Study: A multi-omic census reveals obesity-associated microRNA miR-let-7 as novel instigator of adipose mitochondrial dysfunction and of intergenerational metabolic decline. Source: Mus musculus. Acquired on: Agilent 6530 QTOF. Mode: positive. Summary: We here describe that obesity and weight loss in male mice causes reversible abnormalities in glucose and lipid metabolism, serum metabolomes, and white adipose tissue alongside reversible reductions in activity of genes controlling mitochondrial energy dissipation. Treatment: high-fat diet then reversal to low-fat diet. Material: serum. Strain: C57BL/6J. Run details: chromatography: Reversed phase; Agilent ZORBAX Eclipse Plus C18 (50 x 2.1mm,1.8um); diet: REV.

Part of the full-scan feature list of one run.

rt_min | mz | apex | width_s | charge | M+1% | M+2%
3.66 | 184.986 | 8.5e2 | 8 | - | - | -
3.66 | 103.040 | 7.6e2 | 6 | - | - | -
3.66 | 59.061 | 7.4e2 | 6 | - | - | -
3.66 | 181.987 | 6.9e2 | 14 | - | - | -
3.67 | 179.990 | 2.5e3 | 30 | - | - | -
3.67 | 110.012 | 1.3e3 | 11 | - | - | -
3.67 | 291.097 | 1.3e3 | 3 | - | - | -
3.67 | 774.407 | 7.7e2 | 2 | - | - | -
3.67 | 324.059 | 7.6e2 | 2 | - | - | -
3.67 | 310.134 | 6.9e2 | 3 | - | - | -
3.67 | 191.091 | 2.2e3 | 1 | - | - | -
3.67 | 159.970 | 9.1e2 | 3 | - | - | -
3.67 | 207.987 | 8.3e2 | 8 | - | - | -
3.67 | 130.083 | 7.0e2 | 3 | - | - | -
3.68 | 318.153 | 3.6e3 | 2 | - | - | -
3.68 | 407.107 | 2.4e3 | 2 | 1 | 21 | -
3.68 | 122.964 | 1.8e3 | 50 | - | - | -
3.68 | 943.991 | 1.3e3 | 32 | 1 | 30 | -
3.68 | 140.961 | 8.7e2 | 3 | - | - | -
3.69 | 333.103 | 1.5e3 | 2 | - | - | -
3.69 | 156.044 | 1.4e3 | 6 | - | - | -
3.69 | 246.096 | 1.0e3 | 2 | - | - | -
3.69 | 151.034 | 8.9e2 | 3 | - | - | -
3.69 | 224.129 | 1.1e3 | 6 | - | - | -
3.69 | 90.009 | 8.7e2 | 7 | - | - | -
3.70 | 222.084 | 2.5e3 | 2 | - | - | -
3.70 | 394.131 | 8.3e2 | 3 | - | - | -
3.71 | 225.074 | 3.9e3 | 2 | - | - | -
3.71 | 272.111 | 3.5e3 | 3 | - | - | -
3.71 | 149.987 | 8.2e2 | 7 | - | - | -
3.71 | 229.071 | 2.8e3 | 2 | - | - | -
3.71 | 182.081 | 2.3e3 | 3 | - | - | -
3.71 | 160.098 | 1.7e3 | 2 | - | - | -
3.71 | 392.186 | 1.3e3 | 2 | - | - | -
3.71 | 382.080 | 1.2e3 | 2 | - | - | -
3.71 | 180.989 | 6.9e2 | 9 | - | - | -
3.72 | 308.031 | 2.8e3 | 2 | - | - | -
3.72 | 207.089 | 1.8e3 | 2 | - | - | -
3.72 | 90.007 | 1.0e3 | 3 | - | - | -
3.72 | 123.059 | 8.7e2 | 3 | - | - | -
3.72 | 86.097 | 8.1e2 | 6 | - | - | -
3.72 | 106.086 | 3.2e3 | 10 | - | - | -
3.72 | 202.142 | 2.2e3 | 2 | - | - | -
3.72 | 159.967 | 7.6e2 | 5 | - | - | -
3.73 | 230.137 | 2.0e3 | 2 | - | - | -
3.73 | 208.131 | 1.1e3 | 8 | - | - | -
3.73 | 88.509 | 8.3e2 | 7 | - | - | -
3.73 | 120.079 | 1.5e3 | 9 | - | - | -
3.73 | 154.968 | 1.2e3 | 21 | - | - | -
3.73 | 260.159 | 1.1e3 | 2 | - | - | -
3.74 | 359.192 | 1.9e3 | 4 | - | - | -
3.74 | 334.184 | 1.5e3 | 3 | - | - | -
3.74 | 91.505 | 7.6e2 | 3 | - | - | -
3.74 | 227.103 | 1.2e3 | 1 | - | - | -
3.74 | 84.960 | 1.1e3 | 13 | - | - | -
3.74 | 318.161 | 9.9e2 | 2 | - | - | -
3.75 | 191.082 | 2.1e3 | 2 | - | - | -
3.75 | 188.093 | 1.3e3 | 2 | - | - | -
3.75 | 223.990 | 1.0e3 | 4 | - | - | -
3.75 | 197.998 | 7.2e2 | 2 | - | - | -
3.76 | 216.087 | 3.7e3 | 2 | - | - | -
3.76 | 238.071 | 9.8e2 | 2 | - | - | -
3.76 | 198.076 | 8.6e2 | 2 | - | - | -
3.77 | 240.181 | 1.5e3 | 2 | - | - | -
3.77 | 151.097 | 8.6e2 | 6 | - | - | -
3.77 | 133.086 | 4.0e3 | 2 | - | - | -
3.77 | 89.060 | 3.5e3 | 2 | - | - | -
3.77 | 177.112 | 1.8e3 | 2 | - | - | -
3.77 | 274.172 | 1.6e3 | 2 | - | - | -
3.77 | 180.991 | 8.7e2 | 4 | - | - | -
3.78 | 203.139 | 1.4e3 | 2 | - | - | -
3.78 | 125.024 | 1.1e3 | 3 | - | - | -
3.78 | 130.966 | 8.5e2 | 2 | - | - | -
3.78 | 45.034 | 7.8e2 | 2 | - | - | -
3.78 | 184.984 | 7.5e2 | 4 | - | - | -
3.78 | 242.100 | 3.4e3 | 3 | 1 | 12 | -
3.78 | 257.967 | 7.5e2 | 3 | - | - | -
3.79 | 713.220 | 4.2e3 | 2 | - | - | -
3.79 | 447.182 | 1.9e3 | 1 | - | - | -
3.79 | 103.042 | 1.9e3 | 4 | - | - | -
3.79 | 163.096 | 3.7e3 | 2 | - | - | -
3.79 | 191.091 | 3.3e3 | 1 | - | - | -
3.79 | 103.039 | 1.9e3 | 2 | - | - | -
3.79 | 124.029 | 1.7e3 | 2 | - | - | -
3.79 | 619.119 | 1.6e3 | 2 | - | - | -
3.79 | 376.166 | 1.2e3 | 2 | - | - | -
3.80 | 87.043 | 9.1e2 | 2 | - | - | -
3.80 | 157.082 | 9.1e2 | 3 | - | - | -
3.80 | 401.093 | 4.2e3 | 2 | 1 | 21 | -
3.80 | 451.133 | 3.2e3 | 2 | - | - | -
3.80 | 417.062 | 2.8e3 | 2 | - | - | -
3.80 | 269.042 | 1.9e3 | 3 | - | - | -
3.80 | 601.805 | 1.2e3 | 2 | - | - | -
3.80 | 302.127 | 1.0e3 | 2 | - | - | -
3.80 | 176.128 | 9.5e2 | 1 | - | - | -
3.81 | 354.078 | 1.0e3 | 2 | - | - | -
3.81 | 151.037 | 9.8e2 | 23 | - | - | -
3.81 | 200.143 | 7.1e2 | 6 | - | - | -
3.82 | 362.181 | 3.0e3 | 2 | - | - | -
3.82 | 547.235 | 2.7e3 | 2 | 2 | 56 | -
